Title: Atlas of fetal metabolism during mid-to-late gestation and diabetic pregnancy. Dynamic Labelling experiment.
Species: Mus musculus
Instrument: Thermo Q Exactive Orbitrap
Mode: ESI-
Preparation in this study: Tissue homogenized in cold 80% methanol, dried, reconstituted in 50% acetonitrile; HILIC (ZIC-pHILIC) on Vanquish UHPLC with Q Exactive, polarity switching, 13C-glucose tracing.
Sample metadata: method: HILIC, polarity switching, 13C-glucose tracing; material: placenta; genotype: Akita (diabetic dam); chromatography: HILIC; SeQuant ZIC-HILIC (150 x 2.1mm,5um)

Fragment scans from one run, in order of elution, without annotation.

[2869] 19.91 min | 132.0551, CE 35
[123.835, 17] [115.919, 100] [115.002, 39] [106.040, 65] [91.029, 63] [68.994, 22] [65.013, 59] [64.018, 16]

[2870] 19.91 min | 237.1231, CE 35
[237.123, 100] [193.133, 17] [185.022, 2] [87.917, 2] [71.992, 2]

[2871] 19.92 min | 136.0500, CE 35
[136.050, 41] [118.039, 6] [109.940, 100] [109.039, 12] [108.044, 6] [106.994, 4] [106.039, 5] [96.031, 8] [95.023, 9] [81.045, 6] [77.884, 4] [67.029, 10] [65.013, 10]

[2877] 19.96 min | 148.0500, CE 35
[122.034, 60] [121.050, 30] [106.039, 100] [99.455, 36] [97.413, 26] [86.672, 29] [80.437, 31] [79.215, 27] [69.715, 25] [69.173, 29] [52.858, 23] [52.293, 26]

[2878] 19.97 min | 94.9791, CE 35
[94.979, 43] [76.969, 100] [58.970, 2]

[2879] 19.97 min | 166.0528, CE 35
[166.053, 100] [80.964, 3] [79.956, 37]

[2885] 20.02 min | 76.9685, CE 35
[76.968, 100] [59.984, 1] [59.966, 1] [58.970, 3]

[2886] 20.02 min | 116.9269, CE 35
[116.927, 100] [99.924, 19] [90.008, 2] [73.028, 5] [71.049, 1] [60.992, 1]

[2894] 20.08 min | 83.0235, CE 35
[83.023, 100] [65.013, 2]

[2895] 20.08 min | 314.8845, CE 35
[314.884, 100] [296.874, 83] [296.840, 4] [274.891, 10] [245.847, 3] [191.160, 2] [152.020, 2]

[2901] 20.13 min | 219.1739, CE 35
[219.174, 100] [121.031, 1]

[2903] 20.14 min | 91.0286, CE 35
[91.029, 100] [75.961, 9] [74.989, 69] [65.013, 3] [64.018, 6]

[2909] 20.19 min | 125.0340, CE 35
[125.034, 100] [94.980, 13] [82.028, 12] [67.029, 40] [65.997, 21]

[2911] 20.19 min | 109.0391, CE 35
[96.328, 19] [68.013, 100] [66.127, 16] [54.966, 16]

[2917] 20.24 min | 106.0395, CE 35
[106.039, 100] [97.967, 1] [79.029, 1] [71.019, 1] [65.013, 16] [64.018, 9] [57.914, 1] [54.941, 1]

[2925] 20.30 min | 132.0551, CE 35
[115.919, 65] [115.002, 36] [106.040, 100] [92.032, 22] [91.029, 76] [67.029, 31] [65.013, 74] [64.018, 22]

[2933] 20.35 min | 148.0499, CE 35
[142.047, 38] [106.040, 100] [105.044, 43] [66.036, 40] [65.013, 42] [56.935, 36]

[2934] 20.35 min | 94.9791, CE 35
[94.979, 39] [76.968, 100] [58.970, 3]

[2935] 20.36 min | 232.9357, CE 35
[214.927, 100]

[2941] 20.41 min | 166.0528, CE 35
[166.053, 100] [80.964, 2] [79.956, 35]

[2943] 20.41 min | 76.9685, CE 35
[76.969, 100] [59.984, 1] [59.966, 1] [58.970, 3]

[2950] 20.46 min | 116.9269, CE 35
[116.927, 100] [102.995, 1] [99.924, 22] [99.050, 1] [92.122, 1] [90.008, 4] [73.028, 8] [60.992, 2]

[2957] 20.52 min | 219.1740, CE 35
[219.197, 1] [219.174, 100]

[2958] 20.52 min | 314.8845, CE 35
[314.884, 100] [297.354, 2] [296.874, 86] [296.840, 4] [274.891, 12] [257.907, 2] [248.277, 2] [162.014, 2] [90.967, 2]

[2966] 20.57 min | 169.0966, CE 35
[169.097, 100] [150.969, 6] [142.040, 6] [134.155, 3] [125.096, 8] [104.075, 3] [68.070, 3]

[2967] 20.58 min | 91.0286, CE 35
[91.029, 100] [75.961, 7] [74.989, 64] [64.018, 5] [50.002, 2]

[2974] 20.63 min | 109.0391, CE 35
[68.013, 100] [58.028, 15] [55.566, 12]

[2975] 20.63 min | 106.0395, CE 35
[106.039, 100] [79.029, 1] [65.997, 1] [65.013, 15] [64.018, 8]

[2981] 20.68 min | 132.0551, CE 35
[115.919, 93] [115.002, 59] [106.047, 25] [106.040, 72] [91.028, 100] [82.039, 45] [77.013, 23] [71.012, 29] [67.029, 25] [65.013, 67]

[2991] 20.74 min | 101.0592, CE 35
[101.059, 100] [73.039, 1] [72.912, 1] [60.992, 5] [56.994, 8] [54.979, 1]

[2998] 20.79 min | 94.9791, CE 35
[94.979, 40] [76.968, 100] [58.970, 3]

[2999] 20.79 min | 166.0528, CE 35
[166.053, 100] [80.964, 3] [79.956, 35]

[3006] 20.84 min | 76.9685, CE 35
[76.968, 100] [59.984, 1] [59.966, 1] [58.970, 3]

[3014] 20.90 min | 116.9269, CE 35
[116.927, 100] [99.924, 22] [99.007, 1] [90.008, 4] [73.028, 9] [72.968, 1] [60.992, 2] [57.990, 1] [57.027, 1]

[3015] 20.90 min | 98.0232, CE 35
[98.023, 100] [88.158, 2] [70.028, 4] [65.955, 2]

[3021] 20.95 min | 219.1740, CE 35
[219.174, 100] [149.896, 1] [104.998, 1]

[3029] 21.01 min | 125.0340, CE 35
[125.034, 100] [121.110, 11] [97.039, 16] [68.013, 11] [67.029, 47] [65.997, 18]

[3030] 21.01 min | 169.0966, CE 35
[169.097, 100] [150.969, 7] [149.186, 4] [125.985, 4] [125.096, 10] [79.901, 4] [71.012, 8]

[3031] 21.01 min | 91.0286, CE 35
[91.029, 100] [75.961, 9] [74.989, 63] [64.018, 3] [59.966, 2]

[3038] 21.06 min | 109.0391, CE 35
[83.049, 21] [68.013, 100] [67.029, 17] [67.017, 14]

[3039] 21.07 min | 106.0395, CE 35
[106.040, 100] [79.029, 2] [65.013, 15] [64.018, 8]

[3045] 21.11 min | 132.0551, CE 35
[115.919, 59] [115.002, 55] [112.983, 27] [106.039, 83] [92.032, 27] [92.024, 25] [91.029, 100] [65.013, 71] [63.972, 24]

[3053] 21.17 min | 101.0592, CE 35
[101.059, 100] [75.933, 1] [73.039, 1] [60.991, 3] [56.994, 7]

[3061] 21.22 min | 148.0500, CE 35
[130.857, 26] [122.034, 64] [121.050, 33] [107.023, 30] [106.040, 100] [106.015, 25] [94.028, 28] [64.058, 25]

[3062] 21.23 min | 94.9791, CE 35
[94.979, 40] [76.968, 100] [58.970, 3]

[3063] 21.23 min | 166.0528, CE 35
[166.053, 100] [80.964, 3] [79.956, 38]

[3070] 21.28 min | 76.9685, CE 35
[76.968, 100] [59.984, 1] [59.966, 1] [58.970, 2]

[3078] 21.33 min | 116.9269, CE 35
[116.927, 100] [99.924, 23] [99.007, 1] [90.008, 4] [87.021, 1] [73.028, 12] [71.049, 1] [70.077, 1] [69.051, 1] [60.992, 4] [57.063, 1]

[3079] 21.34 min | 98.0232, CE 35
[98.023, 100] [80.024, 2] [70.028, 3]

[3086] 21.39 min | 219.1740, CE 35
[219.174, 100] [183.843, 1] [100.981, 1]

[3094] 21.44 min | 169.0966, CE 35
[169.097, 100] [150.969, 4] [128.853, 3] [125.096, 11] [71.012, 7] [56.036, 3]

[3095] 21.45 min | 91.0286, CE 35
[91.029, 100] [75.961, 6] [74.989, 56] [64.018, 4] [59.965, 1] [50.002, 2]

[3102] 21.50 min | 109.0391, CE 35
[83.049, 16] [76.009, 10] [68.949, 11] [68.013, 100] [67.029, 14] [67.017, 11]

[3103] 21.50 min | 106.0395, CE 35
[106.039, 100] [86.015, 1] [86.009, 1] [79.029, 1] [65.013, 15] [64.018, 9] [57.014, 1]

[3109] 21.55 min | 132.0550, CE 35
[118.904, 27] [115.920, 33] [115.002, 35] [106.039, 87] [92.024, 28] [91.029, 100] [71.012, 22] [68.994, 27] [65.013, 47] [64.018, 24]

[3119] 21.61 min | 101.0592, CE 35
[101.059, 100] [78.959, 1] [60.991, 3] [58.049, 1] [56.994, 5]

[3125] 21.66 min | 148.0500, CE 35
[122.035, 48] [122.024, 36] [106.040, 100] [65.997, 45] [50.046, 30]

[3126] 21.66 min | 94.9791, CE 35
[94.979, 41] [76.968, 100] [58.970, 3]

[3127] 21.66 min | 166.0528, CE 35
[166.053, 100] [80.964, 3] [79.956, 37]

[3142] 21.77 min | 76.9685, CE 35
[76.968, 100] [59.984, 1] [59.966, 1] [58.970, 2]

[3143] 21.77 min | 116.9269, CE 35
[116.927, 100] [99.924, 19] [90.008, 7] [73.028, 11] [60.992, 3] [59.012, 1]

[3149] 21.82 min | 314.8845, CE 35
[314.884, 100] [296.874, 91] [296.840, 5] [282.845, 3] [274.892, 11] [269.039, 2] [221.914, 2] [89.001, 2]

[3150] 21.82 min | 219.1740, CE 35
[219.197, 1] [219.174, 100] [219.143, 2] [219.115, 1]

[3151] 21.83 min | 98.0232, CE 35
[98.023, 100] [87.049, 2] [82.983, 2] [70.028, 1]

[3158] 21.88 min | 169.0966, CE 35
[169.097, 100] [142.040, 6] [140.005, 4] [125.095, 15] [71.012, 7]

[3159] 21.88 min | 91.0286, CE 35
[91.029, 100] [75.961, 10] [74.989, 53] [64.018, 3]

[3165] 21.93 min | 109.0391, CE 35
[83.049, 17] [83.024, 11] [68.013, 100] [67.029, 9] [64.050, 10]

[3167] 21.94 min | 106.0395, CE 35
[106.039, 100] [94.886, 1] [79.029, 1] [65.997, 1] [65.013, 12] [64.018, 9]

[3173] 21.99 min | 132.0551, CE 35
[115.919, 29] [115.002, 34] [106.039, 100] [92.032, 36] [91.029, 77] [84.120, 16] [71.012, 18] [66.070, 17] [65.013, 37]

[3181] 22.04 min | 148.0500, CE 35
[122.034, 71] [122.024, 60] [119.944, 40] [115.935, 31] [112.861, 32] [107.023, 44] [106.040, 100] [104.992, 32] [98.894, 31] [94.991, 41] [65.997, 58]

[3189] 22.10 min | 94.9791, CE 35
[94.979, 42] [76.968, 100] [58.970, 3]

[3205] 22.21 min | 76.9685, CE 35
[76.968, 100] [59.984, 2] [59.966, 1] [58.970, 3]

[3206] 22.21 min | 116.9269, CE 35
[116.927, 100] [99.924, 18] [99.007, 2] [90.008, 7] [73.028, 12] [70.890, 1] [60.992, 3]

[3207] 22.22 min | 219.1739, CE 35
[219.174, 100] [91.185, 1] [73.473, 1] [57.786, 1]

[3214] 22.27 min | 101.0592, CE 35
[101.059, 100] [79.334, 1] [67.861, 1] [66.627, 1] [60.992, 5] [56.994, 10] [54.660, 1]

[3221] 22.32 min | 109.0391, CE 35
[98.060, 9] [74.986, 8] [68.040, 9] [68.013, 100]

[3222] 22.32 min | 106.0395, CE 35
[106.039, 100] [91.993, 1] [79.930, 1] [79.029, 1] [74.878, 1] [66.940, 1] [65.997, 1] [65.013, 15] [64.018, 8]

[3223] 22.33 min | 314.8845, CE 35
[314.884, 100] [296.874, 90] [274.892, 13] [263.792, 4] [215.912, 4]

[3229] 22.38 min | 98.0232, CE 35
[98.023, 100] [75.773, 1] [70.028, 2] [63.789, 1] [52.875, 1] [51.499, 1]

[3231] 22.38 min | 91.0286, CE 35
[91.029, 100] [75.961, 9] [74.989, 59] [65.013, 2] [64.018, 3] [50.998, 2] [50.002, 2]

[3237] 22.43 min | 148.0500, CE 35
[126.078, 35] [122.034, 30] [122.023, 75] [121.050, 44] [121.040, 32] [106.039, 100] [84.875, 27] [81.044, 28] [68.985, 26] [65.997, 45] [65.013, 30] [50.072, 26]

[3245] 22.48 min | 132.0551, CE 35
[118.947, 23] [115.919, 26] [115.002, 22] [106.047, 21] [106.039, 100] [105.044, 57] [99.872, 22] [92.032, 30] [91.029, 79] [81.044, 24] [65.013, 79]

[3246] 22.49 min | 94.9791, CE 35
[94.979, 44] [76.968, 100] [58.970, 2]

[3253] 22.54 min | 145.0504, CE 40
[142.057, 53] [120.055, 83] [120.019, 93] [105.044, 100] [102.993, 49] [99.059, 51] [76.989, 50] [65.013, 73]

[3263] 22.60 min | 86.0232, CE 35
[86.023, 100] [66.449, 6] [62.814, 8] [62.126, 6] [54.259, 7] [50.096, 6]

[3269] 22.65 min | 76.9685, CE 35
[76.968, 100] [59.984, 2] [59.966, 1] [58.970, 2]

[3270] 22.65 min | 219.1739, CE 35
[219.174, 100] [94.938, 1] [82.055, 1]

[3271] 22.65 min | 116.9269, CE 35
[116.927, 100] [99.924, 19] [99.007, 2] [90.008, 12] [73.028, 16] [60.992, 6]

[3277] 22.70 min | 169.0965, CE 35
[169.097, 100] [150.969, 5] [125.096, 8] [71.012, 6]

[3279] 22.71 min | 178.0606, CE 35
[161.044, 95] [142.899, 100] [94.991, 88] [79.957, 80]

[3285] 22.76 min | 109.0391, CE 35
[83.049, 9] [70.049, 6] [68.013, 100] [67.028, 8] [58.028, 10] [50.014, 6]
